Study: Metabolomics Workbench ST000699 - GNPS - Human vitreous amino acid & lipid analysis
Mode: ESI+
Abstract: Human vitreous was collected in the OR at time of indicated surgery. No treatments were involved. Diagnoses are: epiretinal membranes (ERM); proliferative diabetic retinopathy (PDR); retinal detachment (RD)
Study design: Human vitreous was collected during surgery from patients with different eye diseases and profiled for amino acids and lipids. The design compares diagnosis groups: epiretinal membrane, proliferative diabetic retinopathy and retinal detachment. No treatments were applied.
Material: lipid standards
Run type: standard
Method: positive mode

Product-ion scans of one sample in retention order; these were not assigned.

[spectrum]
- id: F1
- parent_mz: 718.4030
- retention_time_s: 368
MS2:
x=184.073 y=100
x=185.076 y=17
x=700.585 y=4

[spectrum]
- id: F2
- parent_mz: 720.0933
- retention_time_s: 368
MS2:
x=124.999 y=4
x=184.073 y=100
x=185.076 y=32
x=186.077 y=13

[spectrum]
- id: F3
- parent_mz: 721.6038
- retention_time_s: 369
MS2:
x=184.074 y=17
x=185.078 y=10
x=186.077 y=12
x=187.081 y=4
x=541.521 y=2
x=664.517 y=1
x=664.544 y=2
x=703.583 y=2
x=717.584 y=2
x=718.580 y=1
x=718.600 y=2
x=719.324 y=1
x=719.585 y=1
x=721.602 y=100

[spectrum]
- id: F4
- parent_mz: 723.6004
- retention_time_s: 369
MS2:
x=510.525 y=2
x=516.512 y=1
x=540.534 y=12
x=664.526 y=33
x=723.597 y=100

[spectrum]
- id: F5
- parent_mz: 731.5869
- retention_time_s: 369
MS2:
x=184.070 y=4
x=294.280 y=4
x=516.521 y=6
x=540.537 y=14
x=556.507 y=12
x=664.526 y=33
x=664.544 y=18
x=680.506 y=42
x=722.622 y=7
x=723.598 y=100
x=731.585 y=43

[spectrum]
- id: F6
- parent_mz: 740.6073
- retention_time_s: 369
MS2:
x=556.505 y=12
x=557.510 y=53
x=680.497 y=13
x=681.503 y=100

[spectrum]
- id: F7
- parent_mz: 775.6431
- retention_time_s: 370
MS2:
x=184.073 y=26
x=717.590 y=100
x=775.644 y=12

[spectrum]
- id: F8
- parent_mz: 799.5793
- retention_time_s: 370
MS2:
x=556.506 y=8
x=680.498 y=18
x=739.571 y=100
x=747.559 y=4
x=799.581 y=16

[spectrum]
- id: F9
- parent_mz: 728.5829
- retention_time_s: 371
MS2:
x=184.073 y=33
x=556.507 y=24
x=680.498 y=46
x=717.590 y=100
x=728.575 y=28

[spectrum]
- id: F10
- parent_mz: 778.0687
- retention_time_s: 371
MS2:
x=184.073 y=21
x=185.076 y=5
x=556.503 y=4
x=680.499 y=8
x=681.505 y=4
x=718.524 y=4
x=718.590 y=12
x=719.595 y=100
x=739.570 y=18
x=740.569 y=10
x=747.556 y=3
x=748.056 y=12
x=778.066 y=33

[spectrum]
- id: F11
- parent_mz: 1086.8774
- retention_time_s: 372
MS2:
x=184.075 y=12
x=680.494 y=17
x=717.594 y=100
x=739.575 y=80
x=740.572 y=16
x=741.580 y=7
x=900.646 y=3
x=1004.949 y=3
x=1046.062 y=6
x=1086.869 y=76

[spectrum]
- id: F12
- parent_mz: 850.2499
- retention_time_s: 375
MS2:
x=223.064 y=3
x=266.999 y=3
x=281.052 y=7
x=297.082 y=3
x=341.019 y=8
x=355.070 y=35
x=371.102 y=26
x=429.090 y=13
x=445.121 y=16
x=503.109 y=4
x=519.140 y=3
x=577.127 y=2
x=815.215 y=13
x=850.248 y=100

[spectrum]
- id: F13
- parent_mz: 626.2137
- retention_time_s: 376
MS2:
x=207.031 y=6
x=223.064 y=20
x=266.998 y=16
x=281.050 y=26
x=297.082 y=11
x=299.059 y=3
x=341.017 y=23
x=355.069 y=94
x=359.026 y=5
x=371.102 y=100
x=429.087 y=27
x=445.119 y=27
x=519.125 y=4
x=626.217 y=92

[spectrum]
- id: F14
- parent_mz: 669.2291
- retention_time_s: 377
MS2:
x=59.064 y=79
x=128.954 y=23
x=279.092 y=100
x=442.864 y=31
x=456.156 y=43
x=502.877 y=22
x=504.854 y=45
x=518.928 y=34
x=520.917 y=91
x=544.827 y=58
x=546.894 y=58
x=562.862 y=24
x=588.888 y=24
x=609.209 y=49

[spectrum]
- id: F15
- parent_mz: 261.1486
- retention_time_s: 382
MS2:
x=98.976 y=100
x=99.980 y=27
x=140.003 y=19
x=141.006 y=14
x=142.034 y=8
x=158.012 y=22
x=158.997 y=32
x=159.999 y=29
x=177.047 y=14
x=200.030 y=10
x=200.056 y=24
x=201.036 y=7
x=201.064 y=7
x=219.039 y=18

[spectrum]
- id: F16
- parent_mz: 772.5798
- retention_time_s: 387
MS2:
x=579.538 y=14
x=580.539 y=49
x=581.541 y=72
x=581.833 y=3
x=582.544 y=42
x=583.547 y=100
x=755.559 y=12
x=772.571 y=31

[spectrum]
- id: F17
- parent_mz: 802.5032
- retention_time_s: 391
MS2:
x=445.203 y=19
x=463.212 y=11
x=532.236 y=31
x=579.531 y=3
x=715.458 y=70
x=733.476 y=3
x=802.492 y=100

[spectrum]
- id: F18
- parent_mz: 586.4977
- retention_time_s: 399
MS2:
x=59.062 y=20
x=88.113 y=47
x=327.249 y=4
x=383.316 y=10
x=397.304 y=10
x=413.249 y=4
x=413.269 y=8
x=425.361 y=21
x=425.396 y=3
x=509.329 y=4
x=527.348 y=4
x=569.411 y=3
x=569.428 y=7
x=586.503 y=100

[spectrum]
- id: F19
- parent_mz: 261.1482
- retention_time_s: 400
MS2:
x=98.976 y=100
x=99.979 y=33
x=99.999 y=5
x=116.986 y=11
x=140.001 y=23
x=141.004 y=8
x=158.011 y=9
x=158.997 y=23
x=159.033 y=21
x=159.999 y=12
x=160.036 y=8
x=201.028 y=7
x=201.069 y=22
x=261.150 y=6

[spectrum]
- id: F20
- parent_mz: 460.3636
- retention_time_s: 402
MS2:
x=57.073 y=6
x=69.047 y=4
x=71.088 y=4
x=127.112 y=8
x=155.144 y=5
x=201.148 y=4
x=271.188 y=62
x=299.180 y=11
x=299.220 y=100
x=327.254 y=52
x=355.244 y=5
x=355.285 y=51
x=363.308 y=4
x=460.363 y=83

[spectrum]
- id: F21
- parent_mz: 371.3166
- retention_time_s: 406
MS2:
x=59.063 y=53
x=59.070 y=7
x=111.046 y=10
x=135.953 y=7
x=166.950 y=14
x=184.963 y=10
x=244.900 y=9
x=266.986 y=9
x=268.975 y=100
x=304.969 y=10

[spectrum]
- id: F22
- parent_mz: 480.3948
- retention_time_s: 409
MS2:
x=88.113 y=100
x=89.117 y=50
x=181.039 y=9
x=223.065 y=10
x=281.048 y=8
x=297.082 y=4
x=414.271 y=14
x=480.391 y=63

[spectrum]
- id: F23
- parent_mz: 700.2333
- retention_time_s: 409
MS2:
x=221.086 y=13
x=223.067 y=5
x=266.999 y=6
x=281.050 y=22
x=355.071 y=61
x=369.129 y=7
x=371.104 y=49
x=400.986 y=19
x=415.038 y=14
x=489.051 y=19
x=503.105 y=7
x=577.124 y=29
x=593.157 y=100
x=700.234 y=66

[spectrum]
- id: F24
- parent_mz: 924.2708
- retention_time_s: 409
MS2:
x=223.062 y=2
x=281.050 y=4
x=297.080 y=2
x=341.019 y=8
x=355.069 y=23
x=371.101 y=24
x=415.031 y=2
x=429.090 y=23
x=445.121 y=15
x=503.105 y=3
x=519.141 y=3
x=651.148 y=2
x=889.235 y=12
x=924.270 y=100

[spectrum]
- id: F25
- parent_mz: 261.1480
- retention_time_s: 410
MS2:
x=54.988 y=5
x=97.991 y=7
x=98.977 y=100
x=99.978 y=21
x=140.002 y=15
x=141.005 y=20
x=158.997 y=15
x=159.032 y=5
x=159.998 y=21
x=160.035 y=6
x=160.042 y=15
x=177.056 y=18
x=180.110 y=9
x=201.012 y=19

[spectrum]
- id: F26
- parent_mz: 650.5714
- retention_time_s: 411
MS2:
x=88.113 y=17
x=563.414 y=4
x=650.575 y=100

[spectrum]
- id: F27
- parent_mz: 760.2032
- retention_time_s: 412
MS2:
x=223.067 y=7
x=266.997 y=4
x=281.051 y=12
x=297.084 y=4
x=341.020 y=4
x=355.069 y=41
x=371.099 y=34
x=373.081 y=2
x=429.090 y=11
x=445.113 y=2
x=447.100 y=2
x=505.088 y=2
x=653.109 y=2
x=760.203 y=100

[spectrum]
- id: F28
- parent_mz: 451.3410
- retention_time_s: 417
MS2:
x=59.063 y=44
x=60.064 y=6
x=102.124 y=3
x=141.148 y=2
x=282.994 y=3
x=327.251 y=5
x=336.043 y=2
x=348.882 y=2
x=391.177 y=2
x=451.346 y=100

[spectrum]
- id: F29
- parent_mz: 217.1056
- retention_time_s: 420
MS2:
x=54.988 y=6
x=97.994 y=4
x=98.975 y=71
x=111.044 y=4
x=115.962 y=7
x=116.986 y=7
x=133.974 y=7
x=155.071 y=6
x=157.016 y=8
x=158.012 y=39
x=173.080 y=7
x=175.986 y=13
x=176.025 y=7
x=217.105 y=100

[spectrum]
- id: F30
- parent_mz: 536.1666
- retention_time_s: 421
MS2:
x=147.066 y=11
x=149.045 y=7
x=221.085 y=8
x=223.062 y=4
x=265.018 y=6
x=281.051 y=95
x=299.060 y=19
x=326.965 y=17
x=341.016 y=12
x=344.972 y=3
x=415.033 y=29
x=503.105 y=37
x=519.134 y=25
x=536.165 y=100

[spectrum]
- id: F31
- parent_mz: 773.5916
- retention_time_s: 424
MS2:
x=184.074 y=17
x=492.343 y=3
x=579.535 y=4
x=601.517 y=8
x=725.507 y=14
x=762.602 y=100
x=773.591 y=12

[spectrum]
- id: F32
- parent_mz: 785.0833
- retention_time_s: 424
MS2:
x=146.982 y=14
x=455.255 y=4
x=579.532 y=31
x=601.516 y=62
x=602.523 y=6
x=725.508 y=100
x=726.514 y=13
x=785.086 y=18

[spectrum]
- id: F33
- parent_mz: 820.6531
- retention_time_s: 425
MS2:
x=184.074 y=12
x=762.601 y=100
x=820.654 y=15

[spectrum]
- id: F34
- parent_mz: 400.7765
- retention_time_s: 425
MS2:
x=309.210 y=100
x=327.222 y=41
x=400.778 y=36

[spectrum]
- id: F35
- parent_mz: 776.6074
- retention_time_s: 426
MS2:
x=198.089 y=14
x=498.351 y=1
x=579.528 y=8
x=601.512 y=6
x=709.534 y=1
x=725.506 y=8
x=741.183 y=1
x=763.628 y=1
x=768.606 y=34
x=776.615 y=100

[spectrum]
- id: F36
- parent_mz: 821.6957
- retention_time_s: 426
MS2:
x=184.074 y=12
x=762.598 y=8
x=763.603 y=100

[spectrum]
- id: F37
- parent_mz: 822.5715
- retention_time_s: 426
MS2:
x=184.073 y=11
x=185.077 y=3
x=763.604 y=17
x=764.606 y=100
x=784.586 y=14
x=822.578 y=18

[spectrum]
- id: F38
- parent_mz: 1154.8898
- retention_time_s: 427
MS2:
x=184.074 y=7
x=725.507 y=7
x=762.599 y=99
x=763.604 y=57
x=764.605 y=18
x=784.580 y=100
x=785.589 y=42
x=1154.890 y=80

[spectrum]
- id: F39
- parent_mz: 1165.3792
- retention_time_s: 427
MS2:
x=601.516 y=3
x=610.586 y=12
x=611.589 y=34
x=612.594 y=37
x=613.596 y=11
x=725.505 y=8
x=784.584 y=100
x=785.580 y=4
x=889.042 y=3
x=1165.377 y=99

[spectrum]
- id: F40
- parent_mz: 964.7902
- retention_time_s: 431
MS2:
x=413.267 y=19
x=574.517 y=100
x=964.792 y=44

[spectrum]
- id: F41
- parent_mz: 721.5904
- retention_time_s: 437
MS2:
x=579.534 y=11
x=580.537 y=100

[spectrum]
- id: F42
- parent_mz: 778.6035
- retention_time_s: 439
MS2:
x=357.068 y=5
x=388.413 y=4
x=473.330 y=7
x=538.396 y=13
x=579.532 y=55
x=581.115 y=6
x=593.541 y=12
x=593.565 y=5
x=597.146 y=5
x=671.180 y=6
x=720.550 y=34
x=743.620 y=16
x=760.619 y=5
x=778.608 y=100

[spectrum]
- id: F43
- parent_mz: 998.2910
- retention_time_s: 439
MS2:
x=223.065 y=1
x=281.051 y=4
x=341.019 y=5
x=355.070 y=16
x=371.101 y=20
x=415.036 y=1
x=429.086 y=12
x=445.120 y=11
x=503.108 y=6
x=519.137 y=3
x=725.166 y=1
x=947.229 y=1
x=963.250 y=10
x=998.285 y=100

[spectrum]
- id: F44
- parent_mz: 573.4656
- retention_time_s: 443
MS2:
x=59.063 y=37
x=355.287 y=2
x=356.288 y=3
x=383.317 y=5
x=384.318 y=13
x=411.347 y=2
x=412.351 y=5
x=573.467 y=100

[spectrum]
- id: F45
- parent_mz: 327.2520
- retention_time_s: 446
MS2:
x=57.074 y=8
x=77.036 y=3
x=127.111 y=12
x=152.065 y=7
x=153.068 y=5
x=168.053 y=2
x=215.026 y=4
x=223.000 y=2
x=224.981 y=9
x=228.098 y=3
x=233.036 y=5
x=251.049 y=3
x=266.987 y=11
x=327.251 y=100

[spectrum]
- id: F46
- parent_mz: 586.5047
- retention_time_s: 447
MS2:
x=59.062 y=2
x=88.113 y=52
x=89.060 y=2
x=327.236 y=3
x=327.251 y=3
x=383.316 y=5
x=397.301 y=9
x=413.261 y=4
x=413.271 y=3
x=425.366 y=21
x=551.481 y=5
x=569.413 y=12
x=569.448 y=8
x=586.497 y=100

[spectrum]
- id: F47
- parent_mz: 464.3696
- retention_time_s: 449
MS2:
x=74.099 y=100
x=88.114 y=6
x=149.019 y=11
x=171.135 y=14
x=171.146 y=11
x=289.184 y=7
x=298.943 y=4
x=341.026 y=4
x=343.011 y=19
x=343.026 y=4
x=429.073 y=43
x=447.110 y=57
x=447.129 y=18
x=447.358 y=25

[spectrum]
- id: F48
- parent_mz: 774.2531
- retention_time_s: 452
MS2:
x=266.985 y=6
x=281.052 y=17
x=297.076 y=5
x=341.020 y=16
x=355.074 y=45
x=371.100 y=44
x=371.124 y=4
x=429.088 y=20
x=445.108 y=3
x=445.128 y=33
x=519.135 y=3
x=545.229 y=3
x=610.016 y=2
x=774.256 y=100

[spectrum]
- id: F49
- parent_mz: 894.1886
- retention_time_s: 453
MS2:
x=460.942 y=14
x=475.002 y=7
x=549.027 y=8
x=594.942 y=44
x=608.988 y=27
x=668.964 y=14
x=682.999 y=27
x=683.035 y=17
x=757.022 y=7
x=771.075 y=100
x=787.102 y=50
x=845.081 y=15
x=859.160 y=13
x=877.153 y=60

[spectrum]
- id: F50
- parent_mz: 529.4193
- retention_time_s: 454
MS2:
x=59.062 y=65
x=139.049 y=9
x=139.126 y=38
x=362.905 y=4
x=378.996 y=11
x=408.991 y=4
x=413.257 y=15
x=413.275 y=17
x=469.025 y=33
x=469.234 y=16
x=487.027 y=8
x=510.864 y=13
x=529.418 y=100

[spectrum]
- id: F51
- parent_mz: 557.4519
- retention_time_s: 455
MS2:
x=59.063 y=34
x=167.086 y=9
x=167.120 y=5
x=167.156 y=11
x=314.973 y=1
x=338.973 y=1
x=392.879 y=6
x=413.260 y=4
x=496.961 y=10
x=496.978 y=5
x=497.272 y=3
x=540.188 y=6
x=557.450 y=100

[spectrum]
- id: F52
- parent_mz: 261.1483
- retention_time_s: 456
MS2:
x=98.976 y=100
x=99.979 y=33
x=116.987 y=7
x=140.001 y=24
x=141.005 y=23
x=141.039 y=5
x=142.034 y=6
x=158.998 y=34
x=159.034 y=22
x=160.000 y=32
x=160.036 y=13
x=200.020 y=5
x=200.061 y=13
x=201.060 y=17

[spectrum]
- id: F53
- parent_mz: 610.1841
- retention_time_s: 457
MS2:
x=221.084 y=11
x=266.999 y=9
x=281.051 y=11
x=285.008 y=2
x=326.965 y=2
x=355.070 y=59
x=371.100 y=2
x=400.985 y=7
x=415.036 y=5
x=489.055 y=3
x=577.124 y=3
x=610.184 y=100

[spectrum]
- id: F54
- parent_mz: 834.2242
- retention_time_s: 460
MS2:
x=221.083 y=9
x=281.051 y=8
x=357.060 y=9
x=534.973 y=9
x=549.013 y=26
x=608.982 y=15
x=623.050 y=27
x=697.055 y=10
x=711.091 y=10
x=711.127 y=33
x=727.120 y=14
x=785.159 y=16
x=817.185 y=50
x=834.219 y=100

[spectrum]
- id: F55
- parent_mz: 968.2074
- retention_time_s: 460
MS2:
x=460.960 y=6
x=549.023 y=7
x=623.039 y=6
x=668.961 y=34
x=682.994 y=15
x=683.008 y=14
x=757.011 y=7
x=757.033 y=26
x=845.094 y=100
x=861.128 y=94
x=933.133 y=5
x=933.150 y=7
x=951.165 y=11
x=968.206 y=72

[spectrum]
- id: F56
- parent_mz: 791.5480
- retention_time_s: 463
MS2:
x=87.056 y=21
x=129.102 y=67
x=184.072 y=100
x=185.077 y=19
x=685.430 y=34
x=685.456 y=34
x=698.324 y=5
x=791.543 y=70

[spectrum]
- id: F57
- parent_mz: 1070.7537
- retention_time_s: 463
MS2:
x=607.390 y=9
x=663.453 y=100
x=680.479 y=27
x=1070.758 y=14

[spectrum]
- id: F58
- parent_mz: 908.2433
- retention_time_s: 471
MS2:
x=221.086 y=4
x=341.018 y=4
x=355.069 y=8
x=371.099 y=9
x=429.092 y=6
x=445.120 y=9
x=534.965 y=5
x=608.989 y=8
x=623.044 y=5
x=697.061 y=15
x=785.129 y=28
x=801.157 y=31
x=891.230 y=4
x=908.239 y=100

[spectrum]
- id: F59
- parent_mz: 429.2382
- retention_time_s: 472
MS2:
x=88.108 y=3
x=102.128 y=2
x=306.953 y=2
x=308.896 y=7
x=309.054 y=6
x=341.024 y=12
x=368.975 y=4
x=383.323 y=9
x=429.241 y=100

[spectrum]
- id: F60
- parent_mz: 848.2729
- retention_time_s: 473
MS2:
x=281.049 y=10
x=341.018 y=9
x=355.072 y=34
x=371.101 y=37
x=415.035 y=8
x=429.089 y=16
x=445.118 y=28
x=503.100 y=3
x=519.147 y=5
x=535.166 y=3
x=593.157 y=6
x=651.153 y=3
x=667.177 y=5
x=848.268 y=100

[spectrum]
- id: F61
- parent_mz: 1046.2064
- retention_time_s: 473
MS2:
x=817.989 y=5
x=818.998 y=20
x=832.034 y=7
x=833.042 y=19
x=835.040 y=9
x=849.078 y=13
x=906.059 y=6
x=907.054 y=35
x=923.108 y=20
x=939.145 y=14
x=995.126 y=67
x=1011.157 y=77
x=1029.181 y=7
x=1046.205 y=100

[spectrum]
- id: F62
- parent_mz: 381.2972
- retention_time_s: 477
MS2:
x=98.985 y=2
x=128.955 y=3
x=172.941 y=6
x=200.965 y=5
x=214.991 y=4
x=216.952 y=4
x=218.977 y=3
x=256.965 y=3
x=257.983 y=2
x=260.957 y=27
x=278.968 y=7
x=296.969 y=2
x=298.954 y=8
x=381.298 y=100

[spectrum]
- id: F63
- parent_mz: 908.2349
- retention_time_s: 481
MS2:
x=221.086 y=10
x=341.021 y=8
x=355.070 y=16
x=503.132 y=9
x=534.965 y=8
x=608.999 y=14
x=697.060 y=20
x=785.121 y=26
x=785.150 y=8
x=801.169 y=62
x=873.216 y=14
x=891.193 y=9
x=891.222 y=9
x=908.237 y=100

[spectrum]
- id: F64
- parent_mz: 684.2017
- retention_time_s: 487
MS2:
x=147.065 y=2
x=207.032 y=3
x=221.084 y=8
x=225.043 y=1
x=266.999 y=3
x=281.051 y=5
x=295.103 y=2
x=341.019 y=26
x=355.070 y=18
x=359.029 y=4
x=400.985 y=3
x=429.090 y=42
x=489.057 y=2
x=684.204 y=100

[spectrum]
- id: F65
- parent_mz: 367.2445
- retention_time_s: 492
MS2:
x=88.114 y=21
x=89.115 y=8
x=180.977 y=2
x=220.972 y=11
x=263.020 y=8
x=265.881 y=4
x=273.185 y=5
x=279.094 y=6
x=280.093 y=31
x=284.937 y=5
x=284.972 y=5
x=307.018 y=4
x=325.913 y=3
x=367.244 y=100

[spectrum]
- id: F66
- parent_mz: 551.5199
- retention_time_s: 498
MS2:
x=107.051 y=18
x=108.056 y=15
x=149.059 y=23
x=150.059 y=17
x=151.063 y=17
x=421.354 y=54
x=422.363 y=53
x=431.249 y=16
x=469.326 y=11
x=477.421 y=31
x=478.422 y=92
x=491.251 y=13
x=509.291 y=13
x=551.516 y=100

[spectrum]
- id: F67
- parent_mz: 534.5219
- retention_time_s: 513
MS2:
x=88.114 y=6
x=143.014 y=6
x=145.014 y=10
x=264.268 y=8
x=270.279 y=4
x=294.277 y=7
x=330.218 y=8
x=331.218 y=12
x=397.040 y=8
x=427.080 y=6
x=439.133 y=8
x=516.514 y=41
x=517.413 y=41
x=534.527 y=100

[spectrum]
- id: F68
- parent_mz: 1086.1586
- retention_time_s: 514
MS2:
x=221.083 y=3
x=534.969 y=2
x=668.945 y=3
x=742.970 y=4
x=757.031 y=2
x=788.899 y=3
x=802.936 y=5
x=831.046 y=2
x=876.964 y=13
x=891.009 y=7
x=965.033 y=43
x=1053.101 y=58
x=1069.131 y=40
x=1086.156 y=100

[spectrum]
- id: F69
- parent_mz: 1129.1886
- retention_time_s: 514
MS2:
x=59.063 y=10
x=355.067 y=1
x=1129.188 y=100

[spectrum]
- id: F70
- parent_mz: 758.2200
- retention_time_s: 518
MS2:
x=147.065 y=3
x=207.032 y=2
x=221.084 y=9
x=281.052 y=34
x=295.103 y=2
x=299.062 y=7
x=326.966 y=3
x=341.019 y=18
x=355.071 y=15
x=359.029 y=3
x=415.037 y=14
x=429.090 y=24
x=503.108 y=33
x=758.221 y=100

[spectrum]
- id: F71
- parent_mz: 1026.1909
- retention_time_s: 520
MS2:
x=221.084 y=3
x=534.971 y=2
x=594.938 y=3
x=608.991 y=3
x=668.958 y=2
x=683.008 y=3
x=728.925 y=5
x=742.973 y=7
x=816.995 y=14
x=831.047 y=6
x=905.066 y=33
x=993.135 y=37
x=1009.166 y=12
x=1026.196 y=100

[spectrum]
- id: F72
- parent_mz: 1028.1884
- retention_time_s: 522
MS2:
x=221.083 y=3
x=685.006 y=2
x=729.926 y=2
x=730.917 y=4
x=743.969 y=2
x=744.971 y=6
x=818.010 y=2
x=818.990 y=10
x=833.042 y=5
x=905.047 y=2
x=907.060 y=26
x=995.136 y=34
x=1011.166 y=16
x=1028.191 y=100

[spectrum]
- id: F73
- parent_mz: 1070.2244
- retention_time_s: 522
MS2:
x=59.062 y=5
x=739.161 y=4
x=965.996 y=3
x=987.994 y=4
x=1009.783 y=2
x=1054.117 y=2
x=1070.215 y=100

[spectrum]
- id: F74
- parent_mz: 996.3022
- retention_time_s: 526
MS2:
x=221.086 y=1
x=267.000 y=2
x=281.052 y=2
x=297.079 y=2
x=341.014 y=5
x=355.071 y=16
x=359.030 y=1
x=371.101 y=23
x=429.092 y=11
x=445.122 y=15
x=503.110 y=3
x=519.142 y=5
x=993.107 y=1
x=996.309 y=100

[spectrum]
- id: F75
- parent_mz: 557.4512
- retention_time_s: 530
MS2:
x=59.062 y=30
x=87.046 y=1
x=166.085 y=1
x=167.155 y=3
x=373.102 y=3
x=413.267 y=5
x=415.279 y=6
x=496.979 y=7
x=540.184 y=14
x=557.450 y=100

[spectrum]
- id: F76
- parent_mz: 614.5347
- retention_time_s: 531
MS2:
x=88.114 y=55
x=281.017 y=34
x=299.031 y=18
x=313.277 y=26
x=341.304 y=19
x=355.285 y=13
x=453.382 y=23
x=535.284 y=16
x=549.315 y=21
x=563.342 y=45
x=579.375 y=44
x=579.534 y=100
x=597.379 y=34
x=614.537 y=99

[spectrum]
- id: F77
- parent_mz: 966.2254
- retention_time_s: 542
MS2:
x=221.084 y=7
x=281.051 y=3
x=534.975 y=6
x=549.018 y=4
x=594.936 y=9
x=637.085 y=4
x=668.948 y=11
x=683.005 y=9
x=757.026 y=12
x=771.087 y=7
x=845.093 y=25
x=933.164 y=34
x=949.200 y=19
x=966.225 y=100

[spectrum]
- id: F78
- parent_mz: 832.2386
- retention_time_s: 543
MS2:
x=221.084 y=10
x=266.999 y=3
x=281.052 y=17
x=295.104 y=3
x=299.062 y=4
x=341.018 y=7
x=355.071 y=51
x=400.985 y=2
x=415.037 y=8
x=429.089 y=11
x=503.108 y=11
x=577.127 y=5
x=815.212 y=3
x=832.239 y=100

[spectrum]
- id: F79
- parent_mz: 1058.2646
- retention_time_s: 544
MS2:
x=413.266 y=14
x=414.262 y=8
x=666.610 y=15
x=667.612 y=14
x=759.026 y=8
x=846.100 y=8
x=847.074 y=15
x=847.101 y=14
x=934.168 y=11
x=935.161 y=100
x=950.194 y=13
x=951.202 y=68
x=1009.192 y=9
x=1023.255 y=7

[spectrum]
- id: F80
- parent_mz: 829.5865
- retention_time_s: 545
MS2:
x=88.115 y=7
x=829.593 y=100

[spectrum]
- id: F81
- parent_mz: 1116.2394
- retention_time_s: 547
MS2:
x=221.083 y=4
x=608.988 y=3
x=683.007 y=3
x=728.919 y=4
x=742.968 y=7
x=816.992 y=16
x=831.040 y=9
x=905.062 y=48
x=993.133 y=77
x=1009.167 y=100
x=1081.201 y=4
x=1099.210 y=17
x=1116.240 y=98

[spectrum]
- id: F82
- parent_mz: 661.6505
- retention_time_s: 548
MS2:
x=346.336 y=7
x=360.353 y=8
x=626.614 y=100
x=644.621 y=3
x=661.649 y=11

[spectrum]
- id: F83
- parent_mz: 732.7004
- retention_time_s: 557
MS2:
x=74.099 y=5
x=75.058 y=2
x=88.113 y=12
x=337.242 y=7
x=355.256 y=3
x=639.635 y=2
x=640.327 y=1
x=640.626 y=2
x=641.632 y=4
x=680.638 y=3
x=696.580 y=13
x=715.497 y=2
x=715.526 y=3
x=732.701 y=100

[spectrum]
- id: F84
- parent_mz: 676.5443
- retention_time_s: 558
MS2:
x=360.353 y=11
x=361.357 y=11
x=640.629 y=8
x=641.631 y=100

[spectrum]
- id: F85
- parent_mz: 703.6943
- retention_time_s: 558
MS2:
x=59.067 y=4
x=312.326 y=1
x=313.328 y=3
x=343.262 y=6
x=344.263 y=4
x=643.352 y=1
x=668.476 y=1
x=703.692 y=100

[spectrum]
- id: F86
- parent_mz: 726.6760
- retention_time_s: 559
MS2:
x=69.046 y=50
x=335.133 y=18
x=336.124 y=2
x=413.260 y=13
x=414.265 y=5
x=666.625 y=6
x=685.411 y=10
x=685.427 y=3
x=726.669 y=100

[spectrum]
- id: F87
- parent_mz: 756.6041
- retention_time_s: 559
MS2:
x=337.241 y=19
x=355.252 y=7
x=397.295 y=2
x=416.313 y=1
x=696.585 y=42
x=714.601 y=2
x=756.605 y=100

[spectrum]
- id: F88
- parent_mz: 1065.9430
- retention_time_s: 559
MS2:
x=149.022 y=10
x=167.033 y=4
x=261.150 y=3
x=279.159 y=7
x=360.352 y=4
x=391.286 y=100
x=408.312 y=4
x=640.628 y=73
x=675.665 y=26
x=1065.942 y=28

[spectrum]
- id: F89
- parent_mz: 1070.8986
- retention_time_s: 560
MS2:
x=413.266 y=94
x=680.621 y=100
x=1070.897 y=80

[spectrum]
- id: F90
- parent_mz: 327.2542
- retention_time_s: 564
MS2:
x=57.072 y=11
x=127.112 y=14
x=152.058 y=3
x=153.073 y=5
x=215.023 y=8
x=222.901 y=2
x=224.977 y=46
x=227.178 y=4
x=239.005 y=2
x=249.820 y=3
x=251.044 y=3
x=266.990 y=50
x=309.215 y=2
x=327.253 y=100

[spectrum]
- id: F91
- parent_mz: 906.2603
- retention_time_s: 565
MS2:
x=221.085 y=9
x=281.052 y=11
x=295.104 y=4
x=299.063 y=2
x=341.019 y=12
x=355.071 y=33
x=359.029 y=2
x=415.037 y=4
x=429.090 y=45
x=503.109 y=6
x=577.126 y=2
x=651.147 y=2
x=889.235 y=5
x=906.258 y=100
